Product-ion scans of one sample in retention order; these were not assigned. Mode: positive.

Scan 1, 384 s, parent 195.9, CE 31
> 30 %: 164.0.

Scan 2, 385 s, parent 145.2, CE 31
> 30 %: 127.0, 85.1. 5–30 %: 99.1. ≤ 5 %: 86.2, 103.1.

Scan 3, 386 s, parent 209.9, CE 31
> 30 %: 177.9. 5–30 %: 163.0, 139.1, 167.1, 177.2, 192.1, 164.1, 191.1. ≤ 5 %: 182.1, 179.3.

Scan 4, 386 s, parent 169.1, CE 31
> 30 %: 151.1, 141.1, 137.0. 5–30 %: 150.3, 123.1, 152.1, 107.2, 140.2. ≤ 5 %: 125.1, 109.1.

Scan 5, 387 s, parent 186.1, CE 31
> 30 %: 110.1, 167.0, 169.1, 168.2, 170.0, 154.0. 5–30 %: 157.1, 139.1, 140.2, 158.2.

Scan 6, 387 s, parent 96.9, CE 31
> 30 %: 79.1, 55.0, 69.3. 5–30 %: 88.2, 70.0, 68.1, 97.2. ≤ 5 %: 67.1.

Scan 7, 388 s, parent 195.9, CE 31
> 30 %: 164.0.

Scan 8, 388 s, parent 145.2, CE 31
> 30 %: 127.1, 85.1. 5–30 %: 99.2. ≤ 5 %: 86.1, 103.1.

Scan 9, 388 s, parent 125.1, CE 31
> 30 %: 107.1. 5–30 %: 93.1, 125.1.

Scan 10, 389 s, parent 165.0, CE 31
> 30 %: 132.0, 133.0, 134.0. 5–30 %: 118.0, 149.9. ≤ 5 %: 135.0, 119.1.

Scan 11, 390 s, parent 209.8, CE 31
> 30 %: 177.9. 5–30 %: 163.0, 167.1, 139.1, 164.1, 192.0. ≤ 5 %: 191.0, 182.0, 180.0.

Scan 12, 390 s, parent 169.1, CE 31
> 30 %: 151.1, 141.1, 137.1. 5–30 %: 123.1, 150.2, 107.1, 140.2, 152.2. ≤ 5 %: 109.2, 125.1.

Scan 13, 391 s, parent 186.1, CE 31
> 30 %: 167.1, 110.1, 169.1, 168.1, 170.0. 5–30 %: 154.0, 157.0, 139.1, 123.3, 140.2.

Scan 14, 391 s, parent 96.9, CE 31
> 30 %: 79.1. 5–30 %: 69.2, 55.2. ≤ 5 %: 97.1, 68.4.

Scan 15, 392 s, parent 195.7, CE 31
> 30 %: 164.1.

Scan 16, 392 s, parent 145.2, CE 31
> 30 %: 127.0, 85.2. 5–30 %: 99.1.

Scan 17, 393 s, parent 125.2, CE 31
> 30 %: 107.1. 5–30 %: 93.0, 125.0.

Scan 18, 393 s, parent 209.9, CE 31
> 30 %: 177.9. 5–30 %: 163.0, 167.1, 139.1, 164.0. ≤ 5 %: 191.0, 192.1.

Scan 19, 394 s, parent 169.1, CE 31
> 30 %: 151.1, 141.2. 5–30 %: 137.1, 150.4, 123.1, 152.1, 107.1, 109.1. ≤ 5 %: 140.3, 125.2.

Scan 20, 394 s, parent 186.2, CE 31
> 30 %: 169.1, 167.1, 110.1, 170.1, 168.2. 5–30 %: 153.9, 157.0, 139.1, 123.2, 143.1.

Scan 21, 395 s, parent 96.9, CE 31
> 30 %: 79.0. 5–30 %: 69.1, 55.2.

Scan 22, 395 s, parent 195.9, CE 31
> 30 %: 164.1.

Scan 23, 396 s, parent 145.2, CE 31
> 30 %: 127.0, 85.1. 5–30 %: 99.1. ≤ 5 %: 86.2, 103.1.

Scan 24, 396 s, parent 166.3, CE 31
> 30 %: 134.0, 120.1, 134.9, 149.1, 148.2, 138.1. 5–30 %: 123.1, 139.1, 121.2, 133.0.

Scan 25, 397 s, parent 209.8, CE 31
> 30 %: 177.9. 5–30 %: 163.1, 167.1, 139.1, 164.0. ≤ 5 %: 192.1, 191.1.

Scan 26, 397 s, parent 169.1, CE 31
> 30 %: 151.1, 141.1. 5–30 %: 123.1, 137.0, 150.4, 107.2, 152.2, 140.3, 109.2. ≤ 5 %: 126.0.

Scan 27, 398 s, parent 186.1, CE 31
> 30 %: 167.1, 110.1, 169.1, 170.0, 168.2. 5–30 %: 157.0, 143.0, 123.2, 154.0, 139.2.

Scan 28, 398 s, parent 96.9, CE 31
> 30 %: 79.1. ≤ 5 %: 69.1, 55.2.

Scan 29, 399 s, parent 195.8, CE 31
> 30 %: 164.0.

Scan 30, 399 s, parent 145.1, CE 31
> 30 %: 127.0, 85.1. 5–30 %: 99.1. ≤ 5 %: 86.1.

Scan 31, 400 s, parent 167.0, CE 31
> 30 %: 135.0, 149.1, 121.2, 120.1. 5–30 %: 139.1, 138.2, 148.2, 134.1, 123.1, 125.1.

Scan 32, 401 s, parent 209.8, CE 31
> 30 %: 177.9. 5–30 %: 163.1, 167.1, 164.0, 139.1. ≤ 5 %: 192.1.

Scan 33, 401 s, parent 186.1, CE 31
> 30 %: 167.1, 169.0, 110.1, 170.0, 168.1. 5–30 %: 157.0, 123.2, 139.1, 151.2, 120.0.

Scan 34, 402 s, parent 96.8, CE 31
> 30 %: 79.0. ≤ 5 %: 78.2, 55.1.

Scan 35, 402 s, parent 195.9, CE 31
> 30 %: 163.9.

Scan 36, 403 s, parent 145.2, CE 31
> 30 %: 127.1, 85.1. 5–30 %: 99.1. ≤ 5 %: 86.2.

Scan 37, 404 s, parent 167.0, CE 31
> 30 %: 135.0, 149.0, 121.2, 120.1, 139.2. 5–30 %: 138.1, 148.1, 123.1, 107.2, 134.0.

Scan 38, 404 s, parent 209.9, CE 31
> 30 %: 177.9. 5–30 %: 163.0, 167.1, 164.1, 139.1. ≤ 5 %: 192.1, 191.1.

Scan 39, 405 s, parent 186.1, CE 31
> 30 %: 167.1, 170.1, 169.0, 110.1, 168.2. 5–30 %: 157.1, 142.9, 123.1, 139.2, 120.1.

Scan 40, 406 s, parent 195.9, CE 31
> 30 %: 163.9. ≤ 5 %: 178.1.

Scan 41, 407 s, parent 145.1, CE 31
> 30 %: 127.0, 85.1. 5–30 %: 99.2. ≤ 5 %: 86.1, 103.1.

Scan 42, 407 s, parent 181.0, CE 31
> 30 %: 134.1, 149.0, 133.2. 5–30 %: 163.1, 135.1, 152.1, 162.1. ≤ 5 %: 164.0, 153.1.

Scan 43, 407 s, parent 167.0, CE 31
> 30 %: 149.1, 120.1, 121.1, 135.1, 139.1. 5–30 %: 138.2, 148.1, 123.1, 134.0, 124.2.

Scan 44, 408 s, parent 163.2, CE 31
> 30 %: 132.0, 133.9, 107.1. 5–30 %: 118.0, 89.2, 145.0, 117.1, 131.1, 146.0, 119.1.

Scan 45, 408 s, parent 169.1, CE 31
> 30 %: 151.1, 141.1. 5–30 %: 123.1, 150.2, 107.1, 137.0, 152.2, 140.2, 109.2. ≤ 5 %: 122.3.

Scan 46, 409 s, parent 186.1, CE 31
> 30 %: 167.1, 170.0, 110.1, 169.0, 168.2. 5–30 %: 157.0, 139.1, 123.1, 140.2, 143.0.

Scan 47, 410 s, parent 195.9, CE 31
> 30 %: 164.0. 5–30 %: 178.0. ≤ 5 %: 177.0.

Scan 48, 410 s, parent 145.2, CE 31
> 30 %: 127.0, 85.1. 5–30 %: 99.1. ≤ 5 %: 86.1, 98.3.

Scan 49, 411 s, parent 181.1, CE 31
> 30 %: 134.1, 149.0, 133.2. 5–30 %: 135.1, 163.1, 152.1, 162.0. ≤ 5 %: 164.1, 153.1, 132.2.

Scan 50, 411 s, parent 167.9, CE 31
> 30 %: 150.0, 149.1, 121.1. 5–30 %: 139.1, 140.1, 151.1, 135.0, 122.1, 123.1, 125.1.

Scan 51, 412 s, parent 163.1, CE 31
> 30 %: 107.1, 131.9, 133.9. 5–30 %: 89.2, 145.1, 118.1, 117.1, 131.2, 146.0, 101.0.

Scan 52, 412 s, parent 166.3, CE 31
> 30 %: 120.2, 149.1, 148.1, 138.1. 5–30 %: 123.2, 139.2, 134.1, 121.1, 135.1, 146.9.

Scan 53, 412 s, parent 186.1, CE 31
> 30 %: 170.1, 169.1, 167.0, 110.2, 168.2. 5–30 %: 123.2, 157.0, 142.9, 139.1, 120.1.

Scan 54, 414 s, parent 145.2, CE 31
> 30 %: 127.1, 85.1. 5–30 %: 99.2. ≤ 5 %: 86.1, 103.1.

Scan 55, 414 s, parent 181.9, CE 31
> 30 %: 134.1, 133.2, 135.1. 5–30 %: 164.0, 149.0, 154.1, 163.1, 136.1. ≤ 5 %: 162.0, 153.1.

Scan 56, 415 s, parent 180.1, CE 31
> 30 %: 163.1, 133.1, 134.1, 151.0, 162.1, 152.1. 5–30 %: 161.1, 135.1, 147.0, 132.2.

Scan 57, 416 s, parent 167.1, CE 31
> 30 %: 149.1, 120.1, 121.2, 139.1. 5–30 %: 138.1, 148.1, 123.2, 150.1, 107.1, 135.0.

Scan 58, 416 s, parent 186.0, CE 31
> 30 %: 170.0, 167.1, 169.0, 110.1, 168.1. 5–30 %: 139.1, 157.0, 143.1, 123.2, 120.1.

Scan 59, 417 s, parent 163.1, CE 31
> 30 %: 107.0, 132.1. 5–30 %: 89.1, 133.9, 145.0, 117.1, 146.0, 144.1, 118.9, 101.1.

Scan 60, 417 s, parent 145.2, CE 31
> 30 %: 127.0, 85.1. 5–30 %: 99.1. ≤ 5 %: 86.1.

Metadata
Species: Rattus norvegicus
Acquired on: Thermo Q Exactive Orbitrap
Method: positive mode, reversed phase C18-PFP
Material: brain tissue
Sample: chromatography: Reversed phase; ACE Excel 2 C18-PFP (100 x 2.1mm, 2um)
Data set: Cocaine administration and withdrawal
